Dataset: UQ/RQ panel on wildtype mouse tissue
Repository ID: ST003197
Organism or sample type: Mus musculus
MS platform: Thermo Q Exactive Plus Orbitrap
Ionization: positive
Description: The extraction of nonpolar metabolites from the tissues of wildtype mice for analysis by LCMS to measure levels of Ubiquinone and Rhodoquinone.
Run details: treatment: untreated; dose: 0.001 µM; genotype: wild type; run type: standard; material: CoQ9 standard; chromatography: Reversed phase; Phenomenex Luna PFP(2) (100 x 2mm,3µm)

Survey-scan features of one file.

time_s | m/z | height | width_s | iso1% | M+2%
510 | 682.8 | 1.3e4 | 2 | - | -
510 | 601.5 | 1.3e4 | 1 | 39 | -
510 | 781.6 | 1.3e4 | 9 | - | -
510 | 618.6 | 1.3e4 | 2 | - | -
510 | 714.7 | 1.2e4 | 3 | - | -
510 | 730.7 | 1.2e4 | 2 | - | -
510 | 662.7 | 1.1e4 | 3 | - | -
510 | 845.6 | 1.1e4 | 6 | - | -
510 | 641.6 | 9.9e3 | 1 | - | -
510 | 648.8 | 9.3e3 | 6 | - | -
510 | 796.6 | 9.3e3 | 2 | - | -
510 | 860.7 | 9.0e3 | 8 | - | -
510 | 656.5 | 9.0e3 | 1 | - | -
511 | 620.4 | 4.4e4 | 10 | - | -
511 | 696.6 | 2.7e4 | 2 | 53 | -
511 | 668.6 | 3.5e4 | 1 | - | -
511 | 873.7 | 9.3e3 | 2 | - | -
511 | 616.6 | 2.9e4 | 3 | 31 | -
511 | 857.7 | 2.3e4 | 1 | - | -
511 | 755.6 | 1.3e4 | 4 | - | -
511 | 877.7 | 1.1e4 | 3 | - | -
512 | 657.5 | 1.4e4 | 1 | - | -
512 | 771.6 | 1.1e4 | 2 | - | -
512 | 772.6 | 1.0e4 | 13 | - | -
512 | 725.5 | 9.5e3 | 2 | - | -
512 | 668.6 | 3.3e4 | 2 | - | -
512 | 843.7 | 1.3e4 | 3 | - | -
512 | 823.6 | 1.3e4 | 5 | - | -
512 | 857.7 | 2.3e4 | 2 | - | -
512 | 829.6 | 1.5e4 | 3 | - | -
512 | 626.6 | 1.2e4 | 1 | - | -
512 | 698.8 | 1.1e4 | 2 | - | -
512 | 696.6 | 2.5e4 | 1 | - | -
512 | 657.5 | 1.4e4 | 1 | - | -
512 | 659.5 | 1.4e4 | 1 | - | -
512 | 682.8 | 9.7e3 | 2 | - | -
512 | 689.5 | 1.1e4 | 8 | - | -
512 | 610.2 | 1.0e4 | 7 | - | -
513 | 638.6 | 2.3e4 | 1 | 44 | -
513 | 646.8 | 1.4e4 | 3 | - | -
513 | 808.6 | 1.1e4 | 6 | - | -
513 | 975.7 | 1.0e4 | 7 | - | -
513 | 681.5 | 3.1e4 | 58 | - | -
513 | 657.5 | 1.5e4 | 1 | - | -
513 | 615.6 | 5.5e4 | 6 | 55 | -
513 | 696.6 | 2.6e4 | 1 | 53 | -
513 | 787.6 | 2.3e4 | 2 | - | -
513 | 704.5 | 9.2e3 | 1 | - | -
513 | 628.5 | 2.3e4 | 5 | - | -
513 | 604.6 | 1.8e4 | 1 | - | -
513 | 659.5 | 1.3e4 | 1 | - | -
513 | 843.7 | 1.2e4 | 1 | 62 | -
513 | 731.5 | 1.1e4 | 3 | - | -
513 | 829.6 | 1.0e4 | 2 | - | -
513 | 618.6 | 9.9e3 | 2 | - | -
514 | 668.6 | 3.2e4 | 1 | - | -
514 | 638.6 | 2.2e4 | 2 | - | -
514 | 888.7 | 1.2e4 | 3 | - | -
514 | 704.5 | 9.3e3 | 1 | - | -
514 | 874.8 | 9.8e3 | 8 | - | -
514 | 613.6 | 3.6e4 | 2 | - | -
514 | 857.7 | 2.1e4 | 1 | - | -
514 | 906.9 | 1.4e4 | 13 | - | -
514 | 659.5 | 1.1e4 | 2 | - | -
514 | 643.5 | 1.0e4 | 13 | - | -
515 | 615.6 | 5.1e4 | 1 | - | -
515 | 696.6 | 2.6e4 | 1 | - | -
515 | 657.5 | 1.8e4 | 2 | - | -
515 | 661.5 | 1.2e4 | 9 | - | -
515 | 709.5 | 3.9e4 | 80 | - | -
515 | 843.7 | 1.3e4 | 2 | - | -
515 | 682.7 | 9.6e3 | 2 | - | -
515 | 787.6 | 2.7e4 | 13 | - | -
515 | 646.8 | 1.6e4 | 1 | - | -
515 | 795.6 | 1.4e4 | 2 | - | -
515 | 714.7 | 1.2e4 | 2 | - | -
515 | 662.7 | 1.1e4 | 2 | - | -
515 | 973.7 | 9.1e3 | 3 | - | -
515 | 771.5 | 1.5e4 | 1 | - | -
515 | 833.6 | 9.7e3 | 2 | 66 | -
515 | 704.5 | 9.7e3 | 2 | - | -
515 | 816.6 | 9.4e3 | 7 | - | -
516 | 829.6 | 9.7e3 | 2 | - | -
516 | 615.6 | 6.0e4 | 4 | - | -
516 | 831.6 | 1.1e4 | 3 | - | -
516 | 641.5 | 9.3e3 | 2 | - | -
516 | 943.7 | 2.2e4 | 3 | - | -
516 | 638.6 | 2.1e4 | 2 | - | -
516 | 888.7 | 1.4e4 | 6 | - | -
516 | 656.5 | 9.3e3 | 2 | - | -
516 | 843.7 | 1.3e4 | 2 | - | -
516 | 618.6 | 1.3e4 | 3 | - | -
516 | 611.6 | 1.3e4 | 3 | - | -
516 | 757.6 | 1.2e4 | 1 | - | -
516 | 601.5 | 1.2e4 | 2 | 60 | -
516 | 829.6 | 1.2e4 | 1 | - | -
516 | 703.5 | 9.3e3 | 7 | - | -
516 | 704.5 | 9.5e3 | 3 | - | -
516 | 743.5 | 9.1e3 | 1 | - | -
517 | 850.7 | 1.0e4 | 7 | 79 | -
